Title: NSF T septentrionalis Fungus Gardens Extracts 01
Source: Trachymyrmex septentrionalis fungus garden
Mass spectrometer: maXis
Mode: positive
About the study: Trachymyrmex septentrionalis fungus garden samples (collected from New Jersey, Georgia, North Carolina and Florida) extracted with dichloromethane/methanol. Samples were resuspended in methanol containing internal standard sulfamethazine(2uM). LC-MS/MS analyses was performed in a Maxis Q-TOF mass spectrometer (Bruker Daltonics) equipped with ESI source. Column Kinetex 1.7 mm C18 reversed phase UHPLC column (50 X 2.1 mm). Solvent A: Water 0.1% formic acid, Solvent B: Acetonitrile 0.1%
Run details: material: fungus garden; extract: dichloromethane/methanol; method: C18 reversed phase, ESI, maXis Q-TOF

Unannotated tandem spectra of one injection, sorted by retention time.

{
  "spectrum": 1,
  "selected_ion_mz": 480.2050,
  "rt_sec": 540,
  "msms": [[189.1656,5],[193.0978,6],[225.0657,5],[225.1353,10],[227.0222,7],[239.1441,10],[267.2133,8],[295.2108,100],[296.2118,13],[313.2190,29],[314.2254,7],[315.9939,14],[398.2120,78],[399.2117,20]]
}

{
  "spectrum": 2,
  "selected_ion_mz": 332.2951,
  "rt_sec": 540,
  "msms": [[169.0013,13],[223.1432,10],[314.0498,5],[315.2907,9],[330.1929,4],[330.7628,5],[332.2935,100]]
}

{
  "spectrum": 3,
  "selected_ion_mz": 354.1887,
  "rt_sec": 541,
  "msms": [[226.1067,2],[228.0456,30],[229.0549,5],[231.0479,2],[231.1767,2],[252.0784,2],[254.1678,2],[268.0798,10],[269.0848,5],[282.0921,2],[285.1339,2],[295.1267,2],[301.0890,2],[354.1894,100]]
}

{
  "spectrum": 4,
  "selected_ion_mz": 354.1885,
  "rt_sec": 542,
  "msms": [[228.0496,29],[229.0510,5],[230.0428,2],[234.0877,1],[254.0627,1],[268.0813,7],[269.0920,1],[276.0226,1],[282.0940,3],[283.1024,3],[284.1080,2],[284.1552,2],[330.1281,1],[354.1889,100]]
}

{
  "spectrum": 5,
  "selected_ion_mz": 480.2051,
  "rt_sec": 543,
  "msms": [[171.1174,8],[193.1055,11],[225.1279,10],[229.1265,8],[243.1451,7],[261.2231,12],[277.2048,8],[295.2080,100],[296.2112,17],[297.2025,8],[313.2168,69],[314.2260,8],[464.2130,8],[478.4351,13]]
}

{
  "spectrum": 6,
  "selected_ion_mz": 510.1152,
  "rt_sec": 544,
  "msms": [[167.9956,14],[176.1446,47],[177.1503,7],[206.1013,7],[220.1131,6],[227.0649,9],[228.0756,8],[261.0538,16],[277.0708,9],[310.1513,39],[343.1293,100],[344.1281,20],[369.1263,5],[508.3300,7]]
}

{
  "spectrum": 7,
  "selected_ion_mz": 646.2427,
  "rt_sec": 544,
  "msms": [[312.3281,4],[404.1828,4],[438.1738,100],[439.1778,30],[440.1680,15],[474.0928,4],[646.2414,21]]
}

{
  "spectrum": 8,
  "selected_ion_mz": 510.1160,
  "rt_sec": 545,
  "msms": [[167.9936,18],[176.1435,67],[177.0372,17],[197.1001,18],[206.1027,48],[207.1011,20],[261.0583,29],[263.0620,16],[277.0616,22],[310.1472,32],[337.1877,17],[343.1309,100],[386.3432,28],[508.4435,18]]
}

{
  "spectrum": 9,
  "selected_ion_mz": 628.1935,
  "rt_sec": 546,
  "msms": [[223.0663,42],[225.0438,18],[281.0514,13],[285.0077,55],[286.0133,10],[287.0081,9],[299.0626,58],[300.0651,17],[341.0212,14],[355.0706,100],[356.0701,36],[357.0670,23],[359.0279,25],[360.0321,12]]
}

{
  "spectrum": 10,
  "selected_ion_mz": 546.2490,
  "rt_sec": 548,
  "msms": [[175.1151,7],[222.1135,6],[231.1746,100],[232.1749,9],[293.1702,9],[294.1754,4],[396.1462,3],[490.1866,17],[491.1920,4],[492.1798,3],[533.3345,5],[546.2437,24]]
}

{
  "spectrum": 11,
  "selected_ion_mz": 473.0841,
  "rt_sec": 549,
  "msms": [[167.9930,48],[168.9985,8],[179.9924,11],[189.1275,7],[217.2019,7],[244.1232,6],[251.1408,7],[255.1080,6],[278.1044,9],[306.0966,100],[307.0975,12],[308.0981,10],[322.0723,7],[432.3374,6]]
}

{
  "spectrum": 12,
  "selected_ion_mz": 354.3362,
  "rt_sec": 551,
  "msms": [[184.1699,42],[199.9708,21],[213.1998,15],[226.2154,22],[228.0426,13],[270.2675,15],[281.1608,14],[311.2977,15],[311.3478,14],[312.3210,23],[321.1831,14],[352.2889,16],[352.3560,94],[354.3340,100]]
}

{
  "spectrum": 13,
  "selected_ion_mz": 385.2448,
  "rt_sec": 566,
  "msms": [[273.1206,100],[274.1255,11],[275.1163,4],[385.2445,46]]
}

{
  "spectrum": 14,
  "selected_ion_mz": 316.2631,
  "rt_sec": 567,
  "msms": [[178.1228,5],[203.0935,2],[218.1550,3],[219.1529,2],[233.1710,2],[234.1867,55],[235.1912,9],[244.0882,2],[247.2088,2],[273.1180,2],[313.3316,4],[314.3326,10],[316.2636,100]]
}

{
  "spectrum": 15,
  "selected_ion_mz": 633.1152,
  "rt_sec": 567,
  "msms": [[270.0057,6],[299.1405,5],[361.0610,8],[362.0647,20],[363.0710,9],[466.1286,100],[467.1321,30],[468.1300,10]]
}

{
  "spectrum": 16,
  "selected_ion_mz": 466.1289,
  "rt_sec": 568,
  "msms": [[195.0816,17],[224.0164,24],[242.1583,19],[300.2652,18],[334.0707,22],[355.2648,16],[360.0807,17],[361.0683,17],[364.3594,14],[366.3625,16],[464.2677,15],[464.3570,100],[464.4293,30],[466.1311,28]]
}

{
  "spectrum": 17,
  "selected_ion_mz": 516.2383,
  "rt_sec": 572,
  "msms": [[189.1249,14],[209.1349,15],[223.1109,10],[237.1277,100],[238.1316,18],[251.0480,12],[279.1761,26],[280.1763,11],[293.1915,44],[295.2265,11],[349.2553,22],[356.1133,17],[404.1165,23],[412.1790,31]]
}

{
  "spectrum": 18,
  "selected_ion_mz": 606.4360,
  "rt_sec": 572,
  "msms": [[258.1491,15],[259.1517,5],[276.1593,34],[280.1555,10],[304.1542,22],[322.1635,100],[323.1665,18],[388.2854,7],[430.3192,5],[434.2903,25],[464.3004,8],[546.4175,7],[547.4103,8],[606.4326,14]]
}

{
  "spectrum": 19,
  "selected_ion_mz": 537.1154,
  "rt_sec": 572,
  "msms": [[314.0668,23],[315.0701,3],[370.1292,100],[371.1318,19],[372.1281,6]]
}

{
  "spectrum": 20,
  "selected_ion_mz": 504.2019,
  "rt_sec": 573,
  "msms": [[191.1436,59],[202.1231,18],[234.1106,16],[251.0513,31],[253.1560,27],[279.9331,32],[309.2245,27],[314.0686,22],[330.0969,71],[377.2495,17],[392.0775,22],[466.8116,18],[501.3991,17],[504.2025,100]]
}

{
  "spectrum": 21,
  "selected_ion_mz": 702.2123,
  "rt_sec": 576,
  "msms": [[223.0641,27],[225.0420,21],[285.0085,26],[299.0595,51],[300.0640,15],[355.0683,100],[356.0696,41],[357.0686,24],[359.0269,54],[360.0258,17],[371.1013,14],[429.0880,22],[563.5009,39],[564.5059,15]]
}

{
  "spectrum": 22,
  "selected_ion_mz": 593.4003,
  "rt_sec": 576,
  "msms": [[193.0515,5],[213.0760,27],[339.3217,9],[360.3198,11],[365.1946,4],[421.2576,10],[479.2583,12],[480.2646,7],[481.2805,19],[482.2811,9],[531.3627,11],[533.3776,9],[591.3900,27],[593.3983,100]]
}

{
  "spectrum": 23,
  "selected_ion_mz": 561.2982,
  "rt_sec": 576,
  "msms": [[177.1663,6],[189.1285,9],[189.1629,11],[191.1404,6],[233.1529,7],[247.2046,100],[248.2073,20],[259.2387,6],[295.2090,33],[339.2340,6],[356.1107,19],[394.3126,13],[395.2892,9],[506.2192,10]]
}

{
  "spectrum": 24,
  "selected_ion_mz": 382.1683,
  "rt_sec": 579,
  "msms": [[166.9861,7],[199.9659,100],[200.9682,10],[201.9599,11],[322.1432,3]]
}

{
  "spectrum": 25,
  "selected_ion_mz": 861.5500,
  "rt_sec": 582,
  "msms": [[415.1714,94],[416.1803,33],[471.2364,100],[472.2392,46],[527.2979,76],[528.3148,27],[563.2256,36],[581.2378,22],[589.5172,22],[619.2842,19],[675.3369,19],[731.4191,20],[858.5298,20],[861.5514,56]]
}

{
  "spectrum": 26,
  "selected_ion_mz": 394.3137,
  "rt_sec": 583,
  "msms": [[167.9918,17],[191.1730,11],[193.1950,8],[199.9681,11],[206.2013,9],[226.2613,9],[280.2713,12],[281.2265,10],[293.2833,12],[310.3075,21],[311.3147,12],[392.2079,21],[392.2987,9],[392.3896,100]]
}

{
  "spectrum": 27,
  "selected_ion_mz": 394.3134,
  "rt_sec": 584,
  "msms": [[167.9913,4],[191.1759,3],[211.1951,4],[212.2358,4],[234.2355,5],[252.2310,3],[275.2704,10],[276.2772,4],[293.2834,10],[310.2220,4],[310.3114,20],[311.3173,6],[392.2066,4],[392.3885,100]]
}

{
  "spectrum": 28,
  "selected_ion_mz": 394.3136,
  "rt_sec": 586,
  "msms": [[167.9950,17],[168.9930,7],[182.1531,7],[199.1906,10],[199.9650,12],[205.1904,7],[275.2720,7],[276.2715,7],[280.2623,7],[310.3136,40],[311.3220,14],[392.2071,12],[392.3340,9],[392.3881,100]]
}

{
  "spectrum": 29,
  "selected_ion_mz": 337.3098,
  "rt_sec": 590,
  "msms": [[186.1886,3],[189.1641,3],[245.2231,5],[256.2639,100],[257.2640,9],[258.1179,3],[263.2401,3]]
}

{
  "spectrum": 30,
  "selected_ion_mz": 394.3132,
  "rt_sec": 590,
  "msms": [[198.1834,10],[199.9654,14],[212.2016,12],[226.2150,11],[238.2140,4],[240.2336,8],[254.2480,6],[268.2645,4],[282.2801,7],[294.2781,4],[310.3083,12],[311.3088,6],[312.3244,28],[392.3879,100]]
}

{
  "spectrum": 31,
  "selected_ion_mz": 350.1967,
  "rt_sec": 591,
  "msms": [[167.9909,100],[168.9884,21],[169.9885,16],[217.1572,25],[247.2483,20],[270.2769,19],[271.2791,30],[274.1516,24],[290.1786,34],[331.2766,14],[347.3532,23],[348.1107,43],[348.2987,28],[350.2013,50]]
}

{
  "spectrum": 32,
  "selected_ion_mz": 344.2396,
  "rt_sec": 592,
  "msms": [[176.0553,16],[190.0618,6],[191.0670,5],[232.1141,15],[260.1409,10],[286.2075,7],[302.1937,6],[319.0889,14],[341.3595,8],[344.2416,100]]
}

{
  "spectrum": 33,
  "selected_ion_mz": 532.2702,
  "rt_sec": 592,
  "msms": [[167.9924,12],[174.1332,10],[197.0981,23],[225.1259,22],[239.1470,38],[240.1455,20],[253.1597,11],[260.0193,28],[316.0814,100],[363.1646,12],[391.1982,10],[476.2060,65],[477.2071,20],[532.2726,85]]
}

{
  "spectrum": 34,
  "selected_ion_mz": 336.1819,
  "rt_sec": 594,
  "msms": [[167.9960,51],[168.9975,3],[169.9910,10],[224.1286,5],[246.1830,6],[256.2651,100],[257.2631,10],[333.2351,4],[334.3104,8],[336.1775,4]]
}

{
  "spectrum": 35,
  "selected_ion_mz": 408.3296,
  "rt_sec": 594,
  "msms": [[167.9725,13],[167.9950,100],[176.0419,13],[205.0695,14],[213.1622,16],[224.0226,19],[226.0689,22],[230.1683,14],[284.2985,29],[317.1444,13],[352.3433,13],[401.9495,13],[405.2048,12],[406.2259,71]]
}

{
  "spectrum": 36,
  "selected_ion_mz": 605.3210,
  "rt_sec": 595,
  "msms": [[167.9913,39],[168.9998,13],[170.9696,84],[181.0449,100],[182.0461,16],[191.1072,13],[194.9268,24],[213.0186,59],[303.1769,14],[315.1028,13],[396.1477,22],[404.2122,30],[493.2905,14],[602.4364,41]]
}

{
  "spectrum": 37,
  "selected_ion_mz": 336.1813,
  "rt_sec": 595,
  "msms": [[167.9929,15],[168.9920,5],[169.9911,5],[224.1301,7],[234.1436,4],[241.1730,4],[256.2634,100],[257.2633,4],[320.2581,5],[333.2415,6],[334.2370,9],[334.3054,7],[334.3386,4],[336.1776,7]]
}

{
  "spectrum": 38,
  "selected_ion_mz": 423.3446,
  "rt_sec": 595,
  "msms": [[167.9908,15],[178.1229,9],[211.1371,9],[254.1728,12],[284.2939,10],[321.1384,10],[338.2452,30],[339.2514,13],[343.2685,25],[354.3116,10],[420.3246,28],[421.2522,12],[421.3287,100],[423.3505,58]]
}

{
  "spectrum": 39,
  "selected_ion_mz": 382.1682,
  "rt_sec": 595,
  "msms": [[166.9873,3],[199.9662,53],[200.9687,5],[201.9626,6],[298.3102,100],[299.3140,30],[300.3170,3],[380.3874,13]]
}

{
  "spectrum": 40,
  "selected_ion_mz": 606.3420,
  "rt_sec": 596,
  "msms": [[167.9946,100],[169.9896,8],[170.9672,8],[175.1442,7],[181.0439,17],[227.1770,8],[276.0479,20],[340.0839,7],[344.1160,12],[396.1409,18],[397.1448,24],[398.1537,12],[603.4002,17],[603.5350,8]]
}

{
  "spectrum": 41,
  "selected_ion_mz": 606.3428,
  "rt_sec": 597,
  "msms": [[167.9935,100],[169.0018,14],[169.9906,11],[170.9686,8],[175.1478,8],[221.1106,12],[321.1865,8],[332.1138,10],[344.1180,8],[398.1490,9],[603.3957,49],[604.4183,12],[604.5747,8],[606.3492,12]]
}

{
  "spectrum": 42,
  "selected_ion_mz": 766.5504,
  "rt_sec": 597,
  "msms": [[195.0021,8],[339.2819,9],[575.5021,11],[577.5195,100],[578.5232,37],[579.5193,10],[590.5167,10],[591.4323,17],[603.5369,24],[604.5482,9],[625.5113,14],[626.5245,18],[723.4911,19],[762.5445,10]]
}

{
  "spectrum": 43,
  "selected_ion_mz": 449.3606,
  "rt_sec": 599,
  "msms": [[167.9934,11],[175.1454,11],[263.2370,9],[282.2849,9],[297.2538,8],[299.2236,13],[310.0013,10],[311.2995,10],[382.3250,11],[401.3968,10],[409.3941,9],[416.2124,11],[447.2890,17],[449.3645,100]]
}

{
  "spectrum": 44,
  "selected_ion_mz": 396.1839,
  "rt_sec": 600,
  "msms": [[166.9873,6],[199.9660,100],[200.9689,11],[201.9605,10],[394.3457,79]]
}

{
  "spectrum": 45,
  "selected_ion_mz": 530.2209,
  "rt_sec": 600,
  "msms": [[193.1041,30],[265.0645,9],[307.1702,12],[321.1860,100],[322.1927,29],[323.1831,9],[353.1576,23],[363.2379,22],[391.2042,9],[395.2081,68],[396.2084,15],[497.2351,9],[527.5400,11],[530.2134,10]]
}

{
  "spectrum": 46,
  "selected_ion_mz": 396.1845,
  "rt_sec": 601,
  "msms": [[165.9790,5],[166.9866,6],[199.9657,100],[200.9680,9],[201.9627,10],[394.3459,36]]
}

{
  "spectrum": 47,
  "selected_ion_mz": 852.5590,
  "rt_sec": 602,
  "msms": [[199.9653,4],[220.0365,6],[549.4871,100],[550.4917,41],[551.5013,7],[580.4346,3],[807.9980,15],[809.0038,5],[849.7677,14],[850.7625,7]]
}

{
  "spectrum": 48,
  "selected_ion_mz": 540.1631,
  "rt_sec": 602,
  "msms": [[169.9902,5],[207.0059,8],[231.1063,4],[258.1176,4],[282.2809,12],[286.2282,7],[291.0975,100],[292.1015,25],[293.0955,8],[341.2047,6],[373.1765,63],[374.1801,20],[375.1692,6],[537.4120,5]]
}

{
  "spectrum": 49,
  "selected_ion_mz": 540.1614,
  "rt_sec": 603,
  "msms": [[206.9992,7],[221.0196,7],[258.1130,4],[274.0668,4],[282.2751,9],[287.2359,4],[291.0984,100],[292.1006,23],[337.1761,6],[369.3166,4],[371.3378,4],[373.1740,69],[374.1735,20],[375.1687,5]]
}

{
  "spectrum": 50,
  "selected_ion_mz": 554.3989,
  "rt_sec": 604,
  "msms": [[176.1082,1],[191.1430,15],[191.1761,1],[192.1463,4],[217.1618,1],[273.1295,1],[295.2030,2],[355.0677,1],[385.1709,1],[472.3215,6],[473.3217,2],[538.3511,1],[551.6198,1],[554.3967,100]]
}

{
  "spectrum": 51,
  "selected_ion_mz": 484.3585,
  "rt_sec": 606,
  "msms": [[191.1677,9],[203.1278,24],[207.1142,23],[207.1347,12],[208.1221,13],[220.1112,100],[221.1168,18],[222.1454,8],[248.1005,9],[282.0273,15],[286.1123,9],[318.1755,8],[340.2969,11],[482.3563,8]]
}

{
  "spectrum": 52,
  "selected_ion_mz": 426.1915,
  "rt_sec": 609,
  "msms": [[168.0132,19],[175.1588,17],[185.1195,18],[203.1466,22],[300.0569,19],[314.0652,27],[315.0667,21],[316.0705,26],[356.1126,100],[356.2706,19],[357.1208,23],[370.1310,22],[424.3236,31],[426.1891,90]]
}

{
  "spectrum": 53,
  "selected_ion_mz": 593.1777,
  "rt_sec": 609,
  "msms": [[314.0655,9],[356.1118,8],[370.1353,5],[426.1917,100],[427.1944,26],[428.1904,12]]
}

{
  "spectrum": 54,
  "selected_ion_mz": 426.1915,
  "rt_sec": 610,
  "msms": [[203.1449,20],[230.1577,11],[233.2329,14],[269.1374,12],[286.0625,13],[314.0616,13],[340.2289,14],[343.2762,13],[356.1135,17],[368.2479,11],[370.1258,17],[424.3222,100],[424.3936,13],[426.1888,20]]
}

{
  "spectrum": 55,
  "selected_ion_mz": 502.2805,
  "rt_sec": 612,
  "msms": [[167.9938,48],[169.9966,21],[171.0081,17],[177.1868,17],[193.1644,42],[205.1550,19],[243.2151,41],[244.2197,17],[261.2206,100],[262.2286,28],[279.2361,75],[291.0867,19],[335.2936,60],[368.3948,19]]
}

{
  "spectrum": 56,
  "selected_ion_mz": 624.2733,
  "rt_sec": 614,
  "msms": [[284.9237,11],[289.0980,6],[305.0705,8],[361.1363,32],[362.1395,9],[379.1430,5],[417.1913,6],[418.1218,6],[418.2065,7],[512.1461,27],[513.1472,6],[568.2072,82],[569.2164,29],[624.2738,100]]
}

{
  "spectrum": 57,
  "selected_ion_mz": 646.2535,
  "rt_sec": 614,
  "msms": [[193.0472,5],[211.0585,6],[276.1638,5],[286.1416,12],[295.0556,8],[304.1551,12],[322.1673,8],[378.2224,5],[416.2744,6],[490.3475,6],[509.4551,8],[535.3309,6],[549.4939,5],[646.2536,100]]
}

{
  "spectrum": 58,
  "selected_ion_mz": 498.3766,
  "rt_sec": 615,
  "msms": [[199.0400,7],[207.1183,100],[208.1247,13],[217.0618,8],[217.1213,11],[232.1602,8],[243.1811,9],[245.0442,10],[269.2745,7],[311.3219,7],[329.2842,9],[333.1470,7],[338.2361,7],[452.3328,9]]
}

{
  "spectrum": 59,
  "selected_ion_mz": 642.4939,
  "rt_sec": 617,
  "msms": [[193.0480,40],[202.0739,32],[211.0609,79],[212.0658,16],[215.0479,22],[229.0729,100],[230.0873,16],[253.0702,22],[265.1436,16],[286.2025,16],[314.1985,46],[398.3310,17],[427.2216,22],[473.2004,30]]
}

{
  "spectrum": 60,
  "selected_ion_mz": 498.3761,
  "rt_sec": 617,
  "msms": [[199.9632,4],[207.1177,100],[208.1184,15],[223.1067,3],[241.1047,15],[269.2609,3],[310.1632,3],[316.3077,3],[483.3585,3],[495.3673,4]]
}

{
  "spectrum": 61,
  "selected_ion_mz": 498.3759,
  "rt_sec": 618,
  "msms": [[175.0197,4],[205.1001,5],[207.1165,100],[208.1292,11],[223.1112,12],[239.0871,3],[241.1037,8],[241.1545,5],[242.1124,4],[243.1112,4],[259.2433,3],[396.4206,4]]
}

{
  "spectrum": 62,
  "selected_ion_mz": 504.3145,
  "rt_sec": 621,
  "msms": [[167.9960,7],[206.8859,5],[241.2083,4],[252.2414,5],[298.3117,7],[376.2120,93],[377.2168,32],[377.3581,4],[378.2063,10],[379.1984,7],[404.2082,100],[405.2064,33],[406.2007,15],[435.4370,7]]
}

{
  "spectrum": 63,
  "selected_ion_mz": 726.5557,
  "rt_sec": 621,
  "msms": [[210.0734,29],[250.1434,100],[294.1345,100],[295.1339,22],[382.2226,50],[392.2962,20],[424.2693,30],[480.3264,23],[554.4077,36],[560.2584,32],[561.2678,22],[584.4697,29],[666.5344,52],[667.5367,29]]
}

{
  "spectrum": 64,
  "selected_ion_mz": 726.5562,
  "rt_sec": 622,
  "msms": [[208.1321,30],[250.1454,100],[251.1449,32],[294.1345,57],[295.1349,31],[312.1475,49],[382.2223,54],[383.2249,20],[424.2673,77],[554.4062,21],[560.2665,33],[583.4670,26],[666.5354,52],[667.5310,24]]
}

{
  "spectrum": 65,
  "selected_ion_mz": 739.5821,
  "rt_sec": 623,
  "msms": [[234.1430,6],[244.1313,9],[262.1447,10],[280.1570,7],[288.1228,6],[290.1408,17],[306.1337,8],[308.1493,100],[309.1535,15],[327.1623,4],[564.5067,6],[597.4849,18],[598.4861,5],[719.5156,5]]
}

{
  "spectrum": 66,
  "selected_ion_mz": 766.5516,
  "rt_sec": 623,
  "msms": [[192.0018,7],[195.0031,12],[313.2758,8],[535.4705,9],[575.5002,17],[576.5046,9],[577.5156,100],[578.5229,44],[579.5403,15],[603.5359,26],[604.5308,9],[625.5196,13],[626.5132,7],[723.5025,13]]
}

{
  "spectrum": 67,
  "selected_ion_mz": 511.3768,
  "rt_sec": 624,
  "msms": [[175.0159,38],[184.1183,11],[187.1503,15],[191.1302,9],[191.1788,12],[203.1496,14],[224.2367,29],[240.2286,18],[249.0895,10],[271.2509,12],[283.1638,10],[325.2237,9],[327.3345,10],[511.3746,100]]
}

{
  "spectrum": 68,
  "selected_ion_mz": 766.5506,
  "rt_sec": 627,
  "msms": [[239.2398,9],[265.2561,8],[295.2062,5],[535.4802,7],[575.4975,10],[576.5163,6],[577.5164,100],[578.5186,31],[579.5302,6],[603.5354,19],[604.1646,6],[625.5248,11],[626.5216,5],[762.5253,6]]
}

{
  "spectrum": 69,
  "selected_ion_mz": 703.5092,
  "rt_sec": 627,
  "msms": [[237.2236,6],[239.2356,5],[265.2540,6],[280.2685,8],[311.2570,7],[355.0578,5],[359.0276,5],[559.4549,6],[561.4860,100],[562.4912,41],[563.4951,22],[564.5067,7],[603.5386,6],[604.5331,7]]
}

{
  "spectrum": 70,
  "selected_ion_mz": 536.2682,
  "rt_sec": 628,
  "msms": [[225.1312,16],[226.1351,4],[277.1962,3],[282.2747,6],[295.2075,100],[296.2117,10],[297.2149,5],[313.2173,3],[369.2826,19],[370.2928,4]]
}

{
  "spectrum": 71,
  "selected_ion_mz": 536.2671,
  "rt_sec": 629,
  "msms": [[225.1279,10],[261.2208,4],[295.2086,100],[296.2121,17],[313.2198,11],[369.2820,16]]
}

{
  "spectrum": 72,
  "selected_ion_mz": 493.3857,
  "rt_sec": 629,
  "msms": [[215.1324,3],[269.1362,24],[270.1365,3],[271.1444,4],[381.2608,100],[382.2629,20],[383.2675,8],[493.3830,81]]
}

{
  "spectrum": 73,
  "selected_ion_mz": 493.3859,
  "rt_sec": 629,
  "msms": [[269.1341,37],[381.2616,100],[382.2631,16],[493.3863,57]]
}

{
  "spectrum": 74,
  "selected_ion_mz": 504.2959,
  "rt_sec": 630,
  "msms": [[167.9941,100],[168.9981,18],[175.1467,11],[187.1095,12],[245.2283,26],[253.1931,12],[263.2402,13],[281.3042,11],[284.3026,52],[303.2340,11],[375.3316,10],[376.2274,11],[457.2693,15],[501.2766,10]]
}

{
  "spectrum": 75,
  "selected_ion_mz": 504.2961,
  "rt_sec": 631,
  "msms": [[167.9944,100],[168.9970,10],[169.9894,33],[208.1788,6],[220.2151,6],[245.2279,29],[248.2031,7],[263.2361,22],[284.2910,7],[344.2661,6],[355.2549,6],[404.2360,5],[424.2940,6],[501.2957,6]]
}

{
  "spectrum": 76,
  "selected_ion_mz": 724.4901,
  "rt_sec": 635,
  "msms": [[182.0816,47],[228.0880,69],[554.4083,29],[561.4863,59],[562.4880,50],[583.4769,100],[584.4787,37],[603.5279,49],[625.5159,38],[666.5362,59],[682.4464,39],[720.4573,42],[721.4505,77],[722.4587,39]]
}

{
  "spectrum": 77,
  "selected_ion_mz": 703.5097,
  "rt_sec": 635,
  "msms": [[237.2227,9],[251.2346,8],[280.2651,7],[285.0077,6],[299.0694,5],[550.3992,6],[559.4794,6],[561.4894,100],[562.4889,52],[563.5063,10],[564.4972,5],[591.5271,6],[656.4439,6],[700.5638,6]]
}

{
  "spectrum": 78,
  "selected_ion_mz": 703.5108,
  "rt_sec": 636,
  "msms": [[237.2222,4],[311.2557,5],[337.2366,5],[339.2890,5],[355.0760,7],[537.4755,5],[559.4634,6],[561.4874,100],[562.4900,31],[563.5056,10],[589.5161,14],[603.5305,6],[604.5298,7],[701.5701,5]]
}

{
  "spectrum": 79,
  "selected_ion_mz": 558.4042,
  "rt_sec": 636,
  "msms": [[167.9888,12],[230.0947,11],[288.0017,11],[292.1080,15],[306.1249,92],[356.2311,19],[390.1989,14],[393.3858,12],[430.2123,17],[432.2655,86],[433.2668,53],[467.3179,12],[486.4659,12],[558.4089,100]]
}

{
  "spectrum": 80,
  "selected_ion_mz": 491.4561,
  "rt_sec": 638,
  "msms": [[182.0162,4],[212.1936,4],[241.0898,3],[284.2963,100],[285.2990,19],[286.2981,7],[366.3719,94],[367.3768,26],[440.1709,3],[488.3662,3]]
}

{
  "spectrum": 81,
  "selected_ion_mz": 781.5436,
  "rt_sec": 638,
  "msms": [[195.0046,32],[355.0774,15],[589.5143,57],[590.5113,25],[604.5331,19],[611.4951,12],[617.5536,16],[618.5459,13],[625.5205,11],[639.5325,17],[723.4875,11],[779.4682,12],[779.5166,11],[781.5408,100]]
}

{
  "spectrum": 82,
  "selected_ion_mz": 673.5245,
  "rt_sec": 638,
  "msms": [[167.9933,9],[177.0884,18],[193.1205,14],[237.2203,6],[265.1756,12],[266.1732,4],[280.2674,7],[337.2309,24],[344.1099,4],[425.3304,4],[497.3776,4],[535.4715,100],[536.4799,20],[629.4069,3]]
}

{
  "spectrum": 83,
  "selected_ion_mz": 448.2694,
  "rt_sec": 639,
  "msms": [[167.9947,100],[169.0029,13],[265.1909,6],[270.1133,10],[283.2256,7],[306.0853,8],[309.2980,7],[366.2571,8],[381.2383,8],[392.8859,8],[397.3779,9],[421.3655,9],[445.2629,11],[448.2708,40]]
}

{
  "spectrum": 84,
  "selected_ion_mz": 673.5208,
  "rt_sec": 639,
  "msms": [[167.9920,5],[177.0880,30],[178.0915,4],[193.1177,15],[237.2163,5],[265.1759,16],[280.2696,5],[337.2336,19],[338.2374,6],[425.3191,4],[497.3793,7],[535.4717,100],[536.4771,20],[577.5189,6]]
}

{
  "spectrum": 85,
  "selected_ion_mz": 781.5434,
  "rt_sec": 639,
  "msms": [[195.0024,49],[357.0680,14],[575.4171,16],[589.5189,36],[590.5213,26],[603.5316,16],[617.5509,19],[618.5572,13],[625.5261,25],[639.5304,24],[640.5298,23],[737.5061,21],[779.4804,24],[781.5385,100]]
}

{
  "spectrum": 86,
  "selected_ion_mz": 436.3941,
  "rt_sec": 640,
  "msms": [[167.9983,3],[190.1684,2],[240.1837,2],[259.1514,2],[333.3182,2],[337.2717,2],[338.2821,1],[350.2886,3],[354.3711,2],[434.2502,10],[436.3924,100]]
}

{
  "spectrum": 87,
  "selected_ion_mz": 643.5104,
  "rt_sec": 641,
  "msms": [[177.0926,100],[177.1206,16],[191.1390,15],[193.1194,89],[265.1740,24],[337.2315,74],[339.2323,14],[409.2966,16],[497.3826,85],[498.3835,55],[587.5274,14],[640.4064,26],[640.5479,16],[641.4045,24]]
}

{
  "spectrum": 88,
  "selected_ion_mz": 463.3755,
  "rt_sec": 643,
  "msms": [[167.9933,100],[175.1451,18],[195.9853,14],[223.0631,19],[250.1853,16],[294.9810,14],[299.0534,14],[311.2932,14],[348.3376,18],[379.3216,16],[393.1189,20],[403.2341,13],[404.2385,13],[463.3756,54]]
}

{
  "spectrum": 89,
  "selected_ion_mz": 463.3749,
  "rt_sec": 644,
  "msms": [[167.9950,43],[168.9885,16],[169.9882,8],[179.9933,11],[299.0715,18],[321.8185,10],[380.3438,10],[382.3132,9],[397.4261,10],[417.3654,8],[418.3287,11],[444.3651,9],[461.3805,18],[463.3770,100]]
}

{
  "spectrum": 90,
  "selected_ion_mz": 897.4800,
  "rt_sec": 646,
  "msms": [[205.1325,6],[415.1720,17],[563.2259,100],[564.2369,14],[619.2894,50],[620.3087,14],[675.3558,18],[675.3857,18],[676.3466,5],[677.3691,7],[711.2639,4],[712.2833,13],[731.4105,8],[732.4896,5]]
}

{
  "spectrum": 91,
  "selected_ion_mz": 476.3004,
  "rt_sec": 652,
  "msms": [[167.9930,100],[168.0549,7],[168.9992,13],[169.9919,11],[199.0217,7],[292.2984,4],[299.2665,5],[339.1966,7],[429.2964,7],[472.4854,4],[473.3494,5],[474.3810,5],[474.4121,4],[476.3031,27]]
}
